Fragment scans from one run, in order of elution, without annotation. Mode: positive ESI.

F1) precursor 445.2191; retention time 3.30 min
136.0675 | 157
146.0641 | 107
146.0960 | 126
166.0835 | 116
194.0843 | 133
218.1164 | 107
219.1149 | 145
220.0928 | 112
220.1332 | 157
249.0882 | 128
317.0733 | 109
342.1271 | 121
353.1595 | 109
361.0648 | 114
397.1260 | 119
420.2288 | 112
427.2071 | 290
442.4449 | 157
442.7406 | 107
443.1781 | 116
443.2104 | 173
445.2198 | 999

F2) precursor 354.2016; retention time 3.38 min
86.1004 | 73
97.0266 | 132
117.1018 | 68
120.0747 | 77
127.0396 | 68
147.0093 | 75
157.0985 | 75
162.0081 | 68
164.1032 | 71
168.1145 | 98
171.1026 | 86
174.0926 | 80
175.1239 | 107
176.0724 | 68
182.9970 | 73
231.0408 | 68
332.7726 | 73
336.1924 | 234
337.0830 | 75
342.8536 | 105
352.1328 | 134
354.2024 | 999

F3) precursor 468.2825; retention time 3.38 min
126.0578 | 168
127.0405 | 300
130.0651 | 139
136.0729 | 132
162.0871 | 121
169.1333 | 279
173.0683 | 139
195.0935 | 145
197.1343 | 157
209.0963 | 165
272.1617 | 271
285.1211 | 380
308.0647 | 126
369.2070 | 325
406.1539 | 142
446.7632 | 134
448.8694 | 132
453.1750 | 129
457.7467 | 147
465.1862 | 338
466.1945 | 137
468.2793 | 999

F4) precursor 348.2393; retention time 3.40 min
107.0874 | 42
121.1034 | 39
123.0546 | 50
123.1175 | 114
124.0414 | 31
185.0792 | 48
211.0865 | 58
230.1380 | 35
235.0890 | 36
257.1544 | 32
260.0649 | 36
285.0856 | 36
293.0594 | 40
302.0965 | 32
328.1313 | 55
329.1145 | 246
331.1343 | 160
335.1284 | 49
337.0837 | 45
346.1335 | 63
346.2236 | 38
348.2384 | 999

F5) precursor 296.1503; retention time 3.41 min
132.0479 | 63
133.0515 | 127
137.0425 | 57
137.0756 | 59
143.1239 | 72
166.0890 | 63
182.0807 | 139
189.0795 | 106
196.1354 | 88
213.1349 | 78
220.0843 | 63
223.1299 | 92
236.1308 | 78
238.0304 | 61
248.0945 | 72
248.7306 | 61
252.0593 | 61
259.0459 | 59
265.1155 | 68
266.1313 | 59
294.1446 | 154
296.1500 | 999

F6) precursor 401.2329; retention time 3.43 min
84.0819 | 284
86.0575 | 178
86.0960 | 422
114.0571 | 296
129.1033 | 229
136.0791 | 213
137.0436 | 190
145.0478 | 174
164.0333 | 197
184.0581 | 205
217.0841 | 288
236.0967 | 197
247.1155 | 241
267.0944 | 170
309.7446 | 186
312.6908 | 201
383.2116 | 170
384.1530 | 217
399.1556 | 237
399.2132 | 312
399.2509 | 300
401.2336 | 999

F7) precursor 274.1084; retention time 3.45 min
103.0532 | 289
108.0449 | 377
122.0665 | 185
125.0205 | 104
126.0551 | 293
131.0481 | 116
142.0539 | 96
151.0603 | 104
177.0265 | 96
190.0807 | 100
193.0852 | 104
194.0864 | 104
194.1113 | 169
230.1042 | 160
231.1215 | 136
237.0119 | 136
252.7253 | 104
255.1107 | 108
256.1046 | 169
258.0974 | 108
259.1430 | 108
274.1110 | 999

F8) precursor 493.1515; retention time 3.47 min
86.0588 | 80
120.0786 | 81
136.0616 | 933
145.0514 | 107
156.0832 | 86
164.0719 | 91
178.0784 | 88
180.0458 | 107
192.0653 | 222
198.0564 | 157
210.0597 | 354
233.1109 | 83
235.1196 | 78
260.0954 | 110
326.1776 | 86
358.0984 | 293
360.0939 | 93
457.1005 | 93
461.3496 | 80
489.2594 | 81
491.1966 | 113
493.1481 | 999

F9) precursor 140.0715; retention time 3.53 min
74.9522 | 384
80.9469 | 538
84.0610 | 634
111.9641 | 577
112.0264 | 653
118.0308 | 480
123.0846 | 480
125.0307 | 519
138.0517 | 327
140.0725 | 999

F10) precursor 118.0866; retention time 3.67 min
106.5256 | 62
118.0855 | 999

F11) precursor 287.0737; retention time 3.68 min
81.0695 | 110
98.1042 | 78
136.1108 | 72
146.0686 | 72
160.0979 | 88
166.0623 | 91
173.1127 | 75
177.0262 | 72
179.0744 | 75
188.0680 | 75
193.0430 | 63
196.1329 | 75
215.1758 | 75
219.0444 | 116
223.1422 | 72
234.0708 | 72
240.0524 | 69
241.9971 | 69
254.0490 | 91
269.1330 | 75
285.1061 | 103
287.0744 | 999

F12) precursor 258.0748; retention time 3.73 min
126.0552 | 111
130.9949 | 78
142.1216 | 120
143.0565 | 103
144.1060 | 91
147.0443 | 120
149.0121 | 186
165.0054 | 99
180.1033 | 99
193.0039 | 132
194.1219 | 120
198.0978 | 83
207.1079 | 103
212.1327 | 491
219.0260 | 87
226.0810 | 161
227.0876 | 124
239.1252 | 99
243.1096 | 83
244.1029 | 244
254.0756 | 87
258.0743 | 999

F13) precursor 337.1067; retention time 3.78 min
149.0182 | 84
149.1177 | 65
160.0581 | 90
179.0878 | 76
191.0594 | 84
193.0910 | 73
213.0850 | 68
217.1185 | 98
232.0784 | 84
235.0398 | 87
241.1760 | 81
242.0733 | 71
242.1775 | 128
281.0579 | 84
283.1725 | 71
291.1983 | 87
293.0732 | 117
299.0797 | 111
313.0941 | 73
330.6725 | 136
335.0179 | 68
337.1033 | 999

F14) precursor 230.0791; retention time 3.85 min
99.0438 | 46
102.9699 | 31
135.9446 | 39
138.0449 | 43
156.0629 | 33
175.0426 | 131
176.8957 | 43
183.1105 | 56
187.0233 | 39
196.8491 | 33
207.0269 | 26
211.1821 | 20
219.0191 | 46
221.0499 | 30
230.0817 | 999

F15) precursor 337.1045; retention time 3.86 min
109.0288 | 72
131.0857 | 67
142.0174 | 62
146.0601 | 65
181.1008 | 86
188.0725 | 65
189.0614 | 69
192.1031 | 101
193.0576 | 72
197.0971 | 65
213.1000 | 65
221.9190 | 77
254.0608 | 98
262.9622 | 65
289.1089 | 91
301.1253 | 77
304.1546 | 65
310.0563 | 65
319.2940 | 67
320.1261 | 65
326.0599 | 74
337.1032 | 999

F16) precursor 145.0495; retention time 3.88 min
99.0442 | 157
116.0654 | 56
122.0195 | 168
123.9633 | 97
127.0407 | 436
145.0469 | 999

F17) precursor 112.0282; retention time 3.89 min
84.0174 | 120
93.0210 | 237
98.0075 | 57
99.0205 | 209
103.0235 | 340
112.0291 | 999

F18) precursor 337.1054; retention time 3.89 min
86.0962 | 95
115.0544 | 75
133.0648 | 77
173.0658 | 75
208.0842 | 115
215.0564 | 121
216.0879 | 103
222.1099 | 80
235.0519 | 83
252.0614 | 89
259.1170 | 92
265.1279 | 155
268.1016 | 83
290.0647 | 115
299.9558 | 83
300.0031 | 112
309.7702 | 86
315.0240 | 80
319.0866 | 118
335.0582 | 109
335.1238 | 132
337.1057 | 999

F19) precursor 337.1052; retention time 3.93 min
84.0818 | 75
86.0980 | 53
134.0623 | 51
139.0572 | 50
161.0151 | 50
162.0845 | 63
190.0653 | 60
215.0628 | 48
215.0903 | 56
217.0195 | 50
219.0258 | 55
231.0659 | 48
250.0086 | 50
256.9982 | 48
293.1649 | 50
294.0988 | 55
297.0475 | 62
300.1755 | 48
302.1161 | 68
317.0951 | 50
335.1686 | 70
337.1043 | 999

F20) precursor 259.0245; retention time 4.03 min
81.0719 | 177
131.0013 | 163
133.0347 | 245
142.0372 | 177
142.0538 | 163
146.9957 | 177
156.0737 | 190
166.0854 | 163
177.0505 | 163
184.9877 | 279
188.0682 | 353
201.0542 | 190
201.1098 | 183
208.0167 | 231
208.0493 | 170
212.1289 | 999
213.1291 | 204
216.2431 | 170
223.0546 | 510
223.0900 | 204
232.0522 | 177
240.1223 | 279

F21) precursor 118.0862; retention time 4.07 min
101.0503 | 38
118.0867 | 999

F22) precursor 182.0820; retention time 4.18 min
97.1027 | 124
108.0794 | 78
125.0608 | 145
134.0580 | 98
135.0944 | 78
141.9424 | 114
147.0620 | 109
149.0229 | 67
153.0569 | 321
153.9540 | 109
154.0886 | 999
155.0943 | 98
157.0486 | 160
157.9802 | 150
159.0203 | 114
159.9690 | 274
161.0298 | 160
166.9920 | 160

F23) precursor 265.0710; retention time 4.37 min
82.0653 | 509
108.0426 | 471
118.9999 | 999
123.0471 | 377
127.0359 | 546
136.0602 | 471
160.0770 | 377
165.0451 | 509
172.0225 | 829
176.1143 | 904
177.0587 | 565
190.1138 | 754
199.0409 | 754
206.0836 | 584
207.0378 | 339
210.7573 | 622
219.1068 | 584
220.0720 | 358
246.0843 | 433
248.0545 | 433
257.0666 | 471
263.0868 | 433

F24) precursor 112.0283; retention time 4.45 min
82.9800 | 95
84.0156 | 54
88.0218 | 59
93.0208 | 198
97.0310 | 70
98.0041 | 93
99.0208 | 218
108.0252 | 73
112.0283 | 999

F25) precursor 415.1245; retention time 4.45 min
97.0339 | 143
99.0806 | 127
127.0093 | 143
136.8497 | 174
145.0511 | 119
146.0286 | 143
148.0681 | 127
161.1403 | 155
190.0863 | 174
195.1036 | 111
207.0677 | 317
219.0706 | 166
222.9540 | 182
235.0638 | 999
235.1022 | 135
247.1300 | 123
279.0906 | 115
367.9649 | 182
375.7369 | 123
397.1165 | 448
410.9522 | 147
413.1985 | 159

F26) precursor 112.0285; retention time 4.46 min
88.0257 | 78
93.0201 | 146
99.0214 | 83
106.0138 | 70
112.0288 | 999

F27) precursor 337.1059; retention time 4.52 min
121.0824 | 53
124.0545 | 51
141.0608 | 112
149.0899 | 59
152.9702 | 55
155.0212 | 55
165.0454 | 51
169.0220 | 61
231.0975 | 51
233.8342 | 57
237.0609 | 63
239.1272 | 91
263.0043 | 144
263.0714 | 55
272.9902 | 51
273.1811 | 55
292.0806 | 53
294.1428 | 61
299.0898 | 57
319.2794 | 68
335.1700 | 65
337.1068 | 999

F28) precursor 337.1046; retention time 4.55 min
120.0880 | 60
129.0666 | 57
151.0100 | 71
169.0145 | 46
188.1147 | 40
202.0966 | 79
219.8748 | 77
222.1172 | 37
223.0519 | 51
233.0782 | 68
247.0878 | 53
252.0827 | 44
255.0656 | 42
263.0670 | 44
265.0768 | 60
273.1213 | 37
281.1055 | 62
287.1909 | 46
293.1758 | 53
301.1638 | 42
308.1323 | 42
337.1051 | 999

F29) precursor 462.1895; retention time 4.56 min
109.1028 | 120
130.0495 | 287
162.0209 | 189
162.0895 | 129
167.0591 | 150
170.0075 | 120
170.0327 | 210
174.0947 | 197
177.0323 | 596
179.0479 | 373
184.0742 | 300
230.1214 | 206
231.0350 | 137
233.1283 | 120
244.0933 | 159
244.9781 | 214
295.0899 | 124
296.0499 | 159
333.0410 | 137
333.1424 | 163
420.3041 | 120
462.1907 | 999

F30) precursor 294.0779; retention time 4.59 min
104.0490 | 107
149.0005 | 116
167.0786 | 126
169.1088 | 165
171.0008 | 116
184.0750 | 97
186.0936 | 102
194.0431 | 175
194.1014 | 116
212.2696 | 136
224.0882 | 116
241.1169 | 131
246.1107 | 417
247.1228 | 97
248.8471 | 92
253.0568 | 102
266.9683 | 92
267.0966 | 112
268.7281 | 189
277.1062 | 170
285.1341 | 102
294.0768 | 999

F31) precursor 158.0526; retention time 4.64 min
112.0286 | 999
115.9833 | 196
118.9408 | 110
120.0287 | 95
121.0322 | 151
128.9545 | 110
134.0260 | 120
135.0221 | 55
141.0589 | 95

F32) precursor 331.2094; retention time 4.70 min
100.9164 | 80
128.9828 | 78
134.9797 | 69
149.0577 | 154
159.0902 | 88
161.1246 | 66
173.0591 | 76
184.0913 | 80
185.0703 | 109
212.0860 | 59
239.9952 | 64
248.0135 | 69
248.0777 | 62
258.0222 | 66
261.0930 | 71
265.1922 | 76
269.1215 | 80
283.1086 | 76
315.1174 | 64
329.1269 | 268
329.1959 | 168
331.2072 | 999

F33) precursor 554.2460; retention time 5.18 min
266.0372 | 26
360.1053 | 24
373.2049 | 27
488.2130 | 53
500.2095 | 74
500.2590 | 30
501.2263 | 50
502.2127 | 34
507.2072 | 25
517.1968 | 29
518.2296 | 109
519.2258 | 58
520.1937 | 28
522.2227 | 27
534.2175 | 51
535.2287 | 36
536.2379 | 279
537.2305 | 111
538.2596 | 43
552.1051 | 27
552.2266 | 267
554.2452 | 999

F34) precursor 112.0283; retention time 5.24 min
82.9796 | 75
93.0224 | 144
99.0175 | 171
112.0277 | 999

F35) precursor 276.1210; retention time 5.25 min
115.0404 | 113
126.0528 | 58
131.0918 | 95
140.9230 | 63
144.0430 | 63
149.0577 | 71
167.8577 | 84
176.9881 | 63
183.0857 | 97
185.1126 | 79
201.0067 | 50
209.0844 | 74
219.1210 | 68
228.9619 | 63
230.1128 | 50
237.0242 | 66
239.0645 | 82
254.0890 | 87
255.0924 | 53
258.1457 | 55
274.1113 | 58
276.1198 | 999

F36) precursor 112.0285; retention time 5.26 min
79.0129 | 26
84.0145 | 160
90.0149 | 90
93.0206 | 387
97.0052 | 53
98.9762 | 43
99.0200 | 413
100.0336 | 39
101.0384 | 103
106.0268 | 66
108.0264 | 68
112.0278 | 999

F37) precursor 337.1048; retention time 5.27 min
86.0321 | 61
105.0055 | 92
117.0674 | 67
134.9989 | 44
137.0519 | 61
137.9993 | 77
155.0084 | 67
155.0903 | 44
208.0925 | 82
225.1048 | 51
229.0848 | 44
243.0898 | 56
263.0016 | 46
272.0564 | 56
276.1234 | 61
289.0779 | 67
292.1056 | 67
318.3060 | 64
320.0766 | 49
335.2073 | 49
335.2712 | 74
337.1043 | 999

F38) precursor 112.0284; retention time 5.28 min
84.0163 | 198
86.9745 | 83
93.0201 | 631
97.0101 | 170
106.0150 | 134
106.0300 | 152
112.0274 | 999

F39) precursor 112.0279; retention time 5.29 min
75.0064 | 79
75.0454 | 53
84.0116 | 72
88.0237 | 81
93.0203 | 441
99.0100 | 57
100.0322 | 72
101.9995 | 114
103.0233 | 79
112.0281 | 999

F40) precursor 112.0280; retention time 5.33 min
75.0077 | 20
81.0109 | 13
84.0146 | 52
90.0189 | 29
93.0208 | 164
97.0246 | 24
98.0083 | 19
98.9744 | 15
99.0214 | 204
102.0252 | 24
106.0286 | 45
108.0308 | 24
109.0239 | 21
112.0285 | 999

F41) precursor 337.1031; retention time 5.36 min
95.0848 | 86
117.0727 | 135
131.0009 | 200
149.0743 | 86
154.9601 | 90
164.0834 | 126
173.1346 | 126
177.0011 | 110
192.0482 | 77
205.0980 | 90
216.0653 | 73
251.0493 | 77
263.9786 | 114
265.0099 | 82
279.0592 | 130
294.0538 | 147
301.1049 | 73
307.9452 | 86
317.1537 | 110
325.0489 | 143
335.1474 | 98
337.1080 | 999

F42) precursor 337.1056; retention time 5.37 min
119.0730 | 73
131.0795 | 63
141.9097 | 102
149.0690 | 66
167.0247 | 45
170.0220 | 58
171.0697 | 87
204.1009 | 68
204.9980 | 63
239.9422 | 52
251.1294 | 50
253.1568 | 52
263.0128 | 50
272.1386 | 84
281.0142 | 73
281.7290 | 115
283.0592 | 63
295.3087 | 79
317.1245 | 60
326.0304 | 66
335.1433 | 71
337.1070 | 999

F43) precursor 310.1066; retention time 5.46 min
91.0528 | 155
109.0932 | 132
122.1047 | 155
142.0824 | 151
149.0160 | 155
150.0194 | 118
152.9891 | 108
164.9850 | 122
172.0234 | 226
193.1257 | 108
202.0145 | 137
216.0520 | 174
229.0755 | 146
236.1625 | 127
239.0451 | 250
242.0405 | 151
266.1624 | 113
268.3090 | 108
281.0363 | 113
288.0460 | 132
308.1482 | 137
310.1022 | 999

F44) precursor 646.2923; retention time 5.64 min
500.2088 | 59
518.2230 | 48
536.2354 | 120
554.1668 | 43
554.2463 | 999
555.2483 | 373
556.2481 | 66
572.2563 | 120
646.2979 | 55

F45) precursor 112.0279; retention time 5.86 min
79.0172 | 80
84.0117 | 127
84.0806 | 52
88.0237 | 49
90.0185 | 80
93.0206 | 174
93.0540 | 75
106.0156 | 75
109.0211 | 77
112.0275 | 999

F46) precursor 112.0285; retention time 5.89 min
84.0148 | 42
93.0199 | 74
97.0296 | 78
99.0184 | 83
100.0295 | 51
103.0247 | 161
112.0285 | 999

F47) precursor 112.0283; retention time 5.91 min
84.0137 | 127
88.0190 | 90
90.0140 | 103
93.0188 | 549
94.0227 | 120
99.0200 | 40
106.0314 | 107
112.0292 | 999

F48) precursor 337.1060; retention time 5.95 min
123.0609 | 59
140.0625 | 69
155.0844 | 88
167.0234 | 74
177.0139 | 64
191.0982 | 81
213.1299 | 78
221.0334 | 74
231.0737 | 78
232.1350 | 59
244.9508 | 62
250.1415 | 52
253.0603 | 55
259.0315 | 50
261.0259 | 104
263.0033 | 81
263.1045 | 55
265.0380 | 76
293.1490 | 119
329.2182 | 57
335.2239 | 261
337.1058 | 999

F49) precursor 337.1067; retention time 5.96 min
149.0153 | 560
156.9836 | 267
169.0200 | 999
170.0044 | 280
171.1204 | 333
172.0293 | 333
191.1103 | 373
203.0128 | 519
206.1051 | 387
213.9854 | 387
220.1043 | 280
228.9591 | 533
246.9943 | 306
247.1741 | 387
261.0076 | 280
262.0619 | 280
262.9974 | 840
264.9921 | 387
293.0157 | 280
316.1021 | 306
330.9996 | 346
335.0628 | 426

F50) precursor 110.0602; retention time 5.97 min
86.0069 | 355
87.0023 | 579
87.0348 | 421
93.0159 | 342
96.0089 | 394
97.0277 | 315
100.0516 | 158
105.0175 | 526
110.0584 | 999

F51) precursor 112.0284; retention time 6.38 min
75.0098 | 63
79.0202 | 98
89.0068 | 68
93.0047 | 79
93.0221 | 30
99.0202 | 142
100.0299 | 71
106.0250 | 73
107.0375 | 106
112.0279 | 999

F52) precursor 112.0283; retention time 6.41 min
75.0094 | 48
84.0147 | 82
88.0148 | 40
89.0016 | 29
93.0200 | 259
97.0104 | 91
99.0213 | 135
112.0295 | 999

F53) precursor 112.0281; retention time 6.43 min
82.9805 | 39
83.0600 | 39
93.0196 | 160
99.0196 | 89
99.1306 | 18
100.0076 | 35
102.9539 | 30
107.0107 | 40
108.0259 | 46
112.0281 | 999

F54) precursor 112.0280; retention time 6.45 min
84.0157 | 125
93.0213 | 427
99.0213 | 299
100.0097 | 57
105.0106 | 119
112.0279 | 999

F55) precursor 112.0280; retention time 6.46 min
93.0215 | 487
97.0275 | 95
98.0038 | 86
98.9455 | 60
99.0223 | 216
112.0286 | 999

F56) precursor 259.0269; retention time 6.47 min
112.0276 | 64
131.0020 | 405
149.0148 | 263
166.9542 | 74
166.9774 | 193
167.0243 | 135
173.0693 | 67
174.9553 | 96
184.9892 | 405
185.9958 | 138
186.9776 | 157
189.0488 | 112
198.0841 | 106
203.1014 | 74
213.0451 | 67
218.9506 | 125
221.0978 | 100
223.0488 | 999
224.0516 | 122
227.0647 | 84
257.2681 | 77
259.0245 | 283

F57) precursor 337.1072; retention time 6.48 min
134.0096 | 74
137.1028 | 144
143.0406 | 90
144.0337 | 127
148.9883 | 226
172.0272 | 78
215.1228 | 103
239.0354 | 107
239.1416 | 127
243.2758 | 99
244.9642 | 169
255.1765 | 123
259.0247 | 148
262.8782 | 82
263.0085 | 234
265.9790 | 107
280.9336 | 99
317.1688 | 82
320.1884 | 82
335.2460 | 95
335.2816 | 78
337.1047 | 999

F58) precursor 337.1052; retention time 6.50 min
140.0147 | 57
152.9574 | 92
172.0596 | 50
175.1111 | 57
175.9737 | 52
184.9888 | 63
199.0045 | 52
207.1424 | 92
214.9434 | 61
227.1685 | 61
227.9952 | 71
231.0041 | 57
243.0086 | 55
247.0182 | 73
256.9768 | 75
259.0064 | 48
261.0132 | 55
277.1744 | 55
279.0070 | 78
306.0158 | 73
335.2265 | 57
337.1088 | 999

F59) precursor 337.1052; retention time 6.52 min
79.0520 | 75
154.1670 | 47
166.0936 | 57
167.0220 | 74
195.0082 | 53
196.0054 | 62
203.1059 | 47
209.0183 | 70
214.0861 | 42
234.0574 | 53
246.0404 | 53
258.9937 | 52
263.0053 | 117
263.0693 | 47
264.1297 | 47
278.0771 | 55
281.9476 | 55
289.0519 | 55
319.2843 | 58
320.1165 | 43
335.2163 | 79
337.1047 | 999

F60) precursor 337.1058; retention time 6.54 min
80.9476 | 63
109.0976 | 72
115.0542 | 65
143.0905 | 76
149.0096 | 103
160.9537 | 45
169.0169 | 47
169.1976 | 72
170.0724 | 56
172.1089 | 42
173.1342 | 56
176.1104 | 54
179.0363 | 63
196.1140 | 92
249.1773 | 45
262.1423 | 58
273.1367 | 63
290.1047 | 69
297.1266 | 76
335.1317 | 58
335.1940 | 125
337.1023 | 999

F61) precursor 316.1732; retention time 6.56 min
149.0611 | 462
150.0678 | 118
171.0688 | 184
184.9885 | 133
185.0242 | 94
195.0511 | 91
196.0913 | 91
206.1198 | 103
215.0587 | 103
223.0363 | 157
224.1263 | 435
232.0954 | 87
233.1317 | 314
233.8049 | 87
237.1236 | 97
239.1690 | 97
242.1376 | 175
243.1305 | 133
252.1377 | 220
259.0970 | 87
270.1487 | 999
279.1494 | 785

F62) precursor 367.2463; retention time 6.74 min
81.0338 | 64
85.0666 | 56
145.0994 | 68
148.1159 | 68
176.0253 | 68
183.1062 | 54
190.1402 | 50
198.0062 | 58
201.0136 | 58
210.0888 | 124
214.1134 | 74
223.9557 | 52
241.0731 | 50
276.0913 | 66
276.9735 | 58
293.0645 | 66
295.1786 | 54
304.1342 | 54
323.1749 | 98
352.1845 | 62
365.1445 | 108
367.2444 | 999

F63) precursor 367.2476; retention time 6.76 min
85.0986 | 42
155.0706 | 33
165.0709 | 35
172.0564 | 48
188.1429 | 48
210.0914 | 100
214.9479 | 35
215.1844 | 54
226.0182 | 38
274.9952 | 43
281.0783 | 41
298.9756 | 33
299.0145 | 45
299.0424 | 36
302.1676 | 36
323.1750 | 94
325.0485 | 65
355.0266 | 38
356.1339 | 35
365.1380 | 182
365.2344 | 64
367.2456 | 999

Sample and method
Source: Mus musculus
MS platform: maXis
Study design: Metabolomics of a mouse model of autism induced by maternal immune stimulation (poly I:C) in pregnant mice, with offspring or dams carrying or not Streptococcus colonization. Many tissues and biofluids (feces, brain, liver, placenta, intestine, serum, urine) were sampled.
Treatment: saline, Streptococcus
Material: liver
Title: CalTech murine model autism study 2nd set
